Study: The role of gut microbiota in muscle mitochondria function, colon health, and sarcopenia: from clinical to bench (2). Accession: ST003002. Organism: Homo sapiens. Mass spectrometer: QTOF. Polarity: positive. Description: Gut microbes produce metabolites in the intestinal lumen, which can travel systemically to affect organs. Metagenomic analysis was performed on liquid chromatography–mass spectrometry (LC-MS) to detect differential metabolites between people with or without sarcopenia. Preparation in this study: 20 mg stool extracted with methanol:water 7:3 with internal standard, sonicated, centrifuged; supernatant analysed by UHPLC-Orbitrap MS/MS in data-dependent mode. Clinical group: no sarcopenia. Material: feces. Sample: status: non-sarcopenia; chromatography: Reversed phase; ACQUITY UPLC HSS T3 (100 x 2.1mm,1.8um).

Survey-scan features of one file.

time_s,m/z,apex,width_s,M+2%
59,154.098,4.3e3,3,-
59,101.060,3.4e3,4,-
59,123.055,3.1e3,3,-
59,95.061,1.3e3,4,-
60,265.112,8.3e4,3,2
60,122.072,5.3e4,3,-
60,144.048,1.2e4,3,5
60,251.975,7.0e3,6,6
60,81.046,3.1e3,3,-
60,79.022,4.4e5,10,3
60,146.154,4.3e3,2,-
60,192.962,3.4e3,8,-
61,179.147,2.9e4,3,-
61,176.128,7.7e3,3,-
61,70.065,3.5e3,4,-
61,63.999,2.6e3,11,-
61,117.055,1.6e3,3,-
61,105.981,1.5e3,7,-
62,145.134,5.2e4,2,-
62,86.097,3.1e4,3,-
62,128.107,5.3e3,3,-
63,99.092,2.4e3,3,-
64,139.051,4.7e3,3,-
64,260.196,1.4e3,11,-
65,168.114,3.7e3,3,-
65,173.140,1.3e3,4,-
66,230.187,1.4e5,3,-
66,100.076,2.4e3,4,-
66,189.124,2.2e3,4,-
67,146.118,6.6e4,7,-
67,200.175,2.7e3,3,-
67,87.045,2.1e3,8,-
67,175.108,2.0e3,4,-
67,118.086,1.5e3,5,-
67,124.040,2.1e4,2,-
67,170.081,8.3e3,2,-
67,245.186,7.9e3,2,-
67,150.058,5.9e3,3,-
67,219.134,5.7e3,3,-
67,112.051,5.4e3,3,-
